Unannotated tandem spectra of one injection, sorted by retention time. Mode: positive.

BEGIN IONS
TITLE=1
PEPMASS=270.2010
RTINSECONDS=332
117.063 51
146.014 45
159.072 94
160.086 54
168.088 45
172.082 85
175.068 31
183.120 54
184.083 100
185.088 63
186.065 32
191.072 35
208.088 45
222.100 55
237.108 56
END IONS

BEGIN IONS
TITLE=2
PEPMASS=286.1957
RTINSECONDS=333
134.060 18
139.089 8
146.064 30
147.076 9
158.065 7
159.070 17
160.082 8
164.161 6
168.096 6
172.080 12
174.058 10
175.067 77
176.073 13
185.084 6
186.061 100
187.062 23
188.075 15
189.079 8
189.217 6
190.086 10
198.109 6
200.075 6
201.077 9
202.091 4
210.098 6
216.109 6
269.172 6
270.188 6
END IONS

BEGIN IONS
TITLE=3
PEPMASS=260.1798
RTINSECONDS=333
144.049 11
147.075 14
159.072 25
162.061 19
172.085 16
175.064 100
186.061 14
188.083 25
217.038 13
230.143 15
258.151 14
END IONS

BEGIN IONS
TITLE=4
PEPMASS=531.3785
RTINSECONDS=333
81.074 8
83.051 4
91.057 4
93.072 5
95.089 11
96.084 4
97.070 8
101.064 4
105.077 5
107.091 4
109.040 4
111.116 8
113.064 6
115.082 6
119.090 6
135.120 58
137.136 50
138.136 4
139.116 5
151.153 4
153.131 100
154.133 7
155.144 11
161.135 55
162.138 14
163.152 22
164.162 5
171.141 60
179.146 40
181.163 17
197.163 8
199.173 17
270.184 3
272.207 4
511.334 11
529.365 4
END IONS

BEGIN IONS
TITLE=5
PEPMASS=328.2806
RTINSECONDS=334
116.994 16
143.002 16
145.060 12
146.029 18
159.073 32
160.070 10
168.080 12
172.076 28
173.082 16
174.078 10
175.093 10
184.079 61
185.012 11
185.081 61
186.096 8
188.079 8
190.034 9
198.091 11
201.095 11
203.016 10
203.098 10
216.137 9
222.110 8
234.154 9
234.866 17
235.101 14
245.755 11
253.115 10
269.109 11
271.120 14
273.140 10
290.137 17
293.130 8
314.211 11
326.250 100
326.395 9
END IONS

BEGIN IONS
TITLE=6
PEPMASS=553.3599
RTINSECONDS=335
71.053 11
85.032 5
143.010 5
159.064 6
163.158 5
169.052 12
182.061 5
185.093 5
187.058 12
207.069 5
211.136 45
212.149 6
213.110 6
237.145 16
239.159 13
250.182 5
265.961 6
269.179 8
271.148 9
284.185 5
286.187 8
313.108 8
340.125 6
357.190 100
358.188 7
383.205 17
385.230 7
407.282 82
408.279 6
409.294 72
410.297 8
451.235 6
452.233 5
520.296 6
535.330 8
537.359 5
END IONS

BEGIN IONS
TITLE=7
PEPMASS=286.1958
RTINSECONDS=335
145.060 6
146.067 17
147.067 6
154.071 8
159.069 11
161.056 8
163.060 9
172.082 8
174.061 7
175.067 100
176.080 5
183.060 5
184.079 7
186.058 96
187.063 7
188.077 24
189.083 18
197.093 8
198.092 11
200.075 12
201.081 10
202.089 12
203.098 7
214.108 7
227.097 9
244.169 7
257.177 5
270.177 8
273.214 8
276.151 9
284.346 7
END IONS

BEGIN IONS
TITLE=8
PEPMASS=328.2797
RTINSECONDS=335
98.980 7
130.068 10
142.074 6
142.987 9
159.072 43
160.082 8
168.080 12
172.080 33
173.075 8
175.067 8
176.065 6
182.087 7
184.078 35
185.085 60
186.104 8
192.025 9
193.042 5
197.084 7
203.098 5
226.128 7
227.101 5
233.053 7
247.277 6
259.092 7
301.129 7
326.084 6
326.252 100
END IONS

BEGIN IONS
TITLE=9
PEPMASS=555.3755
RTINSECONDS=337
169.052 24
172.078 7
187.062 9
191.036 6
211.135 61
212.138 6
229.147 11
237.152 8
239.168 18
240.145 5
260.180 6
270.193 7
286.191 6
298.204 5
300.079 5
311.110 7
312.194 5
313.097 13
352.126 6
357.193 77
358.195 15
360.174 5
362.245 6
383.223 9
385.218 18
407.276 25
409.064 6
409.298 100
410.292 24
411.224 7
411.310 6
423.202 5
426.224 5
451.243 12
553.342 29
553.586 5
END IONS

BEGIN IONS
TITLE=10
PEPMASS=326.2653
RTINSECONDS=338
128.062 9
147.024 11
155.069 8
158.068 12
159.070 46
160.073 12
166.998 10
168.079 15
171.043 12
172.079 60
173.087 8
184.077 100
185.088 48
186.096 30
187.109 13
189.112 16
190.044 14
198.092 20
199.069 16
203.088 9
209.091 11
212.107 20
214.929 10
226.117 12
231.090 14
245.115 9
252.232 13
254.159 12
256.176 11
259.235 13
263.129 14
267.115 14
273.139 8
291.223 10
298.226 9
END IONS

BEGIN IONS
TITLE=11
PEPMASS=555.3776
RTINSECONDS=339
140.067 6
164.062 5
169.050 12
181.159 4
184.079 6
185.014 5
211.134 76
239.166 38
253.134 4
286.191 10
296.210 4
300.090 6
301.107 4
307.199 5
313.101 9
335.112 4
339.173 5
342.126 4
357.187 56
358.188 19
359.207 6
385.226 18
386.221 10
409.293 100
410.301 19
411.208 8
412.213 4
413.372 4
414.228 5
421.944 4
423.215 8
425.224 4
440.234 4
451.270 5
531.521 4
553.340 8
END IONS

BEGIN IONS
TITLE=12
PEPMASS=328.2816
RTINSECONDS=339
98.973 10
129.995 7
140.037 10
153.028 10
159.071 94
160.078 7
172.079 38
173.082 15
175.068 5
184.080 22
185.087 9
186.095 9
187.101 7
191.027 7
201.122 8
205.887 6
213.091 8
216.859 7
227.102 10
228.139 8
235.090 6
242.150 8
246.104 9
249.144 5
262.127 5
264.113 10
271.078 8
273.132 9
289.127 6
291.147 7
326.249 100
326.666 8
END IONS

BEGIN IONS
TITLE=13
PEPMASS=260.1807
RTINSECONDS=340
131.044 18
147.072 59
164.062 23
172.086 18
175.069 100
176.067 33
177.081 17
186.064 50
188.081 48
214.080 19
230.142 16
236.128 13
244.178 15
245.185 14
258.185 18
END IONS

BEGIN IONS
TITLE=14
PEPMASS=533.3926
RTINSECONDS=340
69.073 2
81.076 5
83.087 3
85.069 2
93.053 4
95.087 3
97.066 7
101.064 4
107.089 6
109.100 2
110.107 3
111.119 5
115.078 2
121.111 3
125.100 2
135.121 23
139.115 4
149.126 3
153.130 100
154.131 7
157.172 3
163.153 53
171.141 35
172.145 5
181.162 68
182.169 10
189.150 3
199.172 39
200.186 4
217.187 3
256.196 2
260.170 2
264.175 3
276.165 3
311.178 3
420.244 3
END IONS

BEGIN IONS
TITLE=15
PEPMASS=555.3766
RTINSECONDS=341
85.031 3
109.100 3
158.068 4
168.079 3
184.087 3
186.056 3
188.061 4
211.132 57
212.135 6
239.162 22
268.173 3
269.946 4
271.190 4
273.139 3
287.121 4
307.668 4
313.096 5
343.129 3
351.098 5
357.192 47
358.194 6
359.197 6
384.208 3
385.223 16
386.220 6
409.294 100
410.297 20
411.215 3
411.304 4
424.462 3
437.234 3
465.256 5
466.248 8
520.338 4
535.334 4
553.356 4
END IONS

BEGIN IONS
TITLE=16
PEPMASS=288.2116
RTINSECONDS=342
104.053 6
118.072 7
130.068 9
146.060 16
147.078 17
148.077 6
158.068 6
159.070 22
160.078 7
170.060 8
172.078 9
174.060 7
175.067 100
176.081 10
177.076 5
183.068 9
186.058 51
187.062 25
188.076 41
189.080 20
191.089 11
200.072 23
202.085 14
203.097 5
212.116 9
213.120 9
228.089 6
235.061 7
244.138 9
260.201 7
268.179 6
272.171 6
286.185 97
END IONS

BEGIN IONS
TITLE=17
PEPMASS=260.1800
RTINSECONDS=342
105.056 36
147.070 23
159.071 25
160.086 24
162.068 20
168.178 17
172.078 26
175.067 100
176.069 33
187.066 26
188.073 55
190.077 17
198.105 31
199.111 30
203.088 25
258.156 63
END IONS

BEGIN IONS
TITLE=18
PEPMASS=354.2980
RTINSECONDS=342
159.069 26
170.060 17
172.080 100
173.080 26
184.075 14
200.110 9
313.205 13
352.126 11
352.266 26
END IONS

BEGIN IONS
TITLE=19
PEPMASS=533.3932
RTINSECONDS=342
69.073 5
71.096 3
83.089 4
85.025 3
95.084 2
101.070 2
107.087 10
111.115 7
115.085 2
123.119 3
125.096 4
135.120 43
136.123 3
139.148 3
153.131 100
154.137 7
163.150 84
164.156 7
167.155 2
171.140 60
172.140 3
179.139 3
181.162 84
182.169 8
199.171 27
200.174 3
201.176 4
245.175 4
264.175 3
271.109 3
273.202 3
286.186 2
328.239 5
373.234 2
530.361 2
531.393 3
END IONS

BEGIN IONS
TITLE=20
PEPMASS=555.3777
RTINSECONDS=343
129.066 5
169.051 13
172.078 8
179.139 4
186.099 6
187.062 11
211.134 63
212.135 10
239.168 16
240.175 7
243.064 4
286.184 7
288.199 5
297.192 4
298.248 4
313.103 6
331.144 5
337.145 4
357.194 78
358.195 14
379.281 5
385.223 27
386.228 7
399.213 4
401.841 6
402.851 4
409.296 100
410.202 4
410.300 18
411.204 5
413.220 5
418.651 4
441.050 5
451.234 4
537.319 5
538.352 4
END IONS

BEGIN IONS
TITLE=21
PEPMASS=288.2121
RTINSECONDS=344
97.099 6
146.066 12
147.074 19
158.068 16
159.071 8
160.076 7
162.060 12
172.078 6
174.057 5
175.067 100
176.073 17
179.114 6
184.074 5
186.058 32
187.061 9
188.070 47
189.073 12
196.064 7
198.100 12
200.073 9
201.122 5
202.087 8
203.088 6
214.094 8
229.127 7
234.133 4
270.197 7
271.193 4
275.112 5
286.182 79
END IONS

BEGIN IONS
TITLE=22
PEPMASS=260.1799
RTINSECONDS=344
146.062 81
147.075 100
158.056 24
159.063 27
162.052 24
172.078 55
175.065 83
176.073 19
186.093 34
188.072 43
199.084 30
202.088 28
230.151 22
244.178 39
245.175 22
246.184 34
258.148 18
END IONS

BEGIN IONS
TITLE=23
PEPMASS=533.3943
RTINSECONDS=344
69.075 3
81.076 3
83.089 4
85.031 4
95.089 5
97.077 4
107.088 11
109.106 7
111.092 3
112.126 4
113.097 4
115.083 5
121.107 5
125.102 10
129.095 3
135.121 18
139.118 5
143.109 6
153.131 86
154.134 24
155.148 4
157.122 7
162.913 4
163.149 55
164.160 3
168.154 3
171.141 44
181.162 100
182.158 7
185.049 4
199.172 48
200.180 6
244.178 3
334.248 3
373.974 3
531.345 4
END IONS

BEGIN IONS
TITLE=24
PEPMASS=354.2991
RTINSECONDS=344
129.059 23
159.071 82
160.078 37
172.079 100
173.089 19
185.083 20
186.094 38
187.108 26
198.087 17
200.089 18
271.204 23
283.196 29
311.301 21
340.324 30
352.267 51
END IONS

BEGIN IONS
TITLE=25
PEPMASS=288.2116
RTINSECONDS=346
120.055 6
146.062 15
147.076 7
159.068 11
160.078 5
165.134 7
172.075 9
174.057 9
175.067 73
176.075 11
184.079 13
185.092 6
186.060 57
187.066 8
188.074 22
189.079 8
199.062 5
200.066 15
201.083 12
202.100 5
215.107 5
270.187 6
278.188 14
282.179 7
286.184 100
END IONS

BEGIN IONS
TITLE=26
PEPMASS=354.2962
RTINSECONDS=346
159.071 62
160.078 26
172.080 95
186.100 24
198.099 21
242.151 23
256.166 25
270.198 17
352.266 100
END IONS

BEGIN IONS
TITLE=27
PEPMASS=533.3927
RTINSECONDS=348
83.051 2
83.090 7
84.064 2
85.070 2
93.073 5
95.087 9
97.067 7
101.064 6
107.091 3
111.083 9
120.096 2
121.106 5
122.110 2
123.114 3
125.102 6
129.081 2
135.120 25
139.118 5
140.158 2
153.131 100
154.133 9
163.151 65
164.154 7
171.141 46
181.162 91
182.167 5
189.156 3
199.172 43
200.173 12
242.151 2
311.189 2
END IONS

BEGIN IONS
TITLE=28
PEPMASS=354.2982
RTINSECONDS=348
159.072 43
172.083 73
173.082 100
186.091 58
187.005 33
211.022 21
214.117 26
256.166 25
270.193 27
311.302 20
END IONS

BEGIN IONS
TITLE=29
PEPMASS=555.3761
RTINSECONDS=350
137.133 10
153.131 14
160.065 11
169.053 22
180.071 9
184.079 8
187.057 25
211.135 80
213.102 9
239.167 36
240.161 8
247.045 10
250.242 10
268.168 16
270.185 27
282.178 11
284.171 16
286.178 22
309.168 9
315.092 11
322.948 8
327.108 9
330.101 9
331.249 10
353.132 10
357.190 72
358.181 8
385.223 16
404.247 16
409.295 100
410.304 20
411.297 9
437.257 9
440.248 9
451.247 10
553.330 16
END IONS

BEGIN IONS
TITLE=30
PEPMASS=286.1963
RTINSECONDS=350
116.093 7
133.051 11
134.060 6
147.074 7
158.052 13
159.066 7
160.076 10
175.067 68
176.073 7
183.068 9
184.081 21
186.058 100
187.063 14
187.153 7
188.076 32
189.078 14
192.077 12
196.056 8
198.096 23
199.066 8
200.079 9
201.077 7
202.090 11
212.126 5
213.083 9
216.109 7
221.085 5
228.096 5
242.131 6
247.116 8
261.179 7
275.208 6
282.210 7
284.308 6
END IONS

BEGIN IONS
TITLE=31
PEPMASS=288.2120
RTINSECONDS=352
105.043 4
119.072 6
130.045 5
144.048 6
146.067 11
147.066 8
154.070 7
159.068 9
162.059 13
163.011 8
171.059 8
172.080 9
174.052 6
175.066 100
176.067 15
177.070 8
185.084 7
186.057 95
187.065 23
188.081 18
190.068 4
198.093 8
200.074 16
202.089 16
214.128 7
216.102 6
218.081 11
228.135 5
244.248 5
259.163 6
261.178 4
272.192 5
286.182 70
END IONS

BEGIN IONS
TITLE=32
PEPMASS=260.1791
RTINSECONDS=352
95.043 40
105.037 41
146.061 65
147.071 33
159.063 27
161.047 35
162.052 33
172.086 27
175.067 100
176.064 21
184.098 25
186.061 65
188.073 63
189.081 33
202.090 44
245.195 37
258.148 22
END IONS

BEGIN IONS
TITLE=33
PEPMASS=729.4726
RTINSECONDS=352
71.053 12
164.152 14
169.039 12
229.060 10
239.166 9
267.194 11
281.183 7
305.937 11
307.165 8
313.882 10
315.109 100
316.119 7
333.116 38
348.189 10
353.268 7
363.229 10
368.349 10
422.062 7
432.060 7
437.327 98
438.327 27
439.191 14
439.338 9
461.209 7
477.281 10
531.276 42
532.276 19
559.343 7
583.383 21
591.373 12
614.096 12
685.443 30
686.429 27
687.445 7
726.789 7
727.807 10
END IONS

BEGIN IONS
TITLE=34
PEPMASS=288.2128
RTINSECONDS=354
109.066 6
130.082 5
132.052 4
133.065 8
146.059 6
147.074 15
154.062 7
155.077 6
159.070 21
160.078 15
172.077 15
174.040 8
175.067 100
176.071 15
184.078 5
185.873 4
186.059 79
187.058 14
188.072 28
189.085 10
190.085 7
196.073 5
199.083 5
200.088 6
201.081 7
202.088 10
204.115 5
218.118 7
224.108 5
226.107 6
228.096 7
235.129 6
256.777 6
286.187 88
END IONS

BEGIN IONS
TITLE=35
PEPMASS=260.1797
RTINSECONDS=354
132.089 24
146.067 67
147.070 59
159.079 21
175.062 100
176.081 21
186.061 35
243.093 20
END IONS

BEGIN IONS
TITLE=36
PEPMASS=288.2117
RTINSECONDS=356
83.091 6
104.053 4
146.068 9
147.072 17
148.077 5
157.060 8
158.068 5
159.070 14
162.055 14
174.061 6
175.066 89
176.072 8
177.072 11
178.117 6
183.068 6
185.078 8
186.057 55
187.060 6
188.084 10
189.083 6
192.068 6
197.086 6
198.105 5
200.104 5
201.100 6
202.097 13
214.089 5
216.071 6
221.018 4
227.134 4
265.253 8
268.162 5
270.183 10
286.182 100
END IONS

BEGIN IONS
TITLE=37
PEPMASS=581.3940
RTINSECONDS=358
135.118 19
159.056 19
187.075 13
210.015 17
211.134 33
212.145 13
239.162 16
240.165 24
263.244 18
265.168 41
286.187 17
288.196 13
289.008 13
296.201 15
312.090 13
317.701 24
320.205 19
357.189 34
385.220 27
411.233 14
412.259 19
435.306 100
436.314 17
480.240 20
540.940 21
565.371 9
END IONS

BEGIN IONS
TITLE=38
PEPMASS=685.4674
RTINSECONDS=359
89.063 6
353.268 100
354.105 5
354.267 31
413.321 5
439.206 5
534.142 5
END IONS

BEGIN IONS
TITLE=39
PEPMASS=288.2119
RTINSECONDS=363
93.059 3
115.058 2
130.070 3
133.056 3
144.048 2
146.065 13
147.071 24
148.072 3
158.064 4
159.070 16
160.073 2
162.056 4
170.067 2
172.076 7
173.081 4
174.057 5
175.066 100
176.069 14
177.072 3
183.066 5
184.083 6
186.059 70
187.061 10
188.074 19
189.078 5
198.095 4
200.073 6
201.077 2
202.087 3
212.114 3
286.183 11
END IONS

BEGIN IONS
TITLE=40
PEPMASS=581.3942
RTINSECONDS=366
107.085 14
118.072 11
140.052 13
146.029 15
158.068 15
169.049 49
186.056 15
187.060 38
207.069 11
237.150 22
239.165 100
240.169 21
255.126 14
268.173 11
281.183 10
282.189 12
296.218 15
301.096 10
313.106 45
315.115 20
327.120 12
338.106 11
339.115 19
342.130 20
383.202 11
385.221 62
386.224 29
393.149 11
423.216 13
435.316 57
439.248 18
451.257 17
452.246 10
455.247 10
563.372 22
564.366 12
END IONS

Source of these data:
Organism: Pseudomonas aeruginosa
Instrument: microTOF LC
Sample: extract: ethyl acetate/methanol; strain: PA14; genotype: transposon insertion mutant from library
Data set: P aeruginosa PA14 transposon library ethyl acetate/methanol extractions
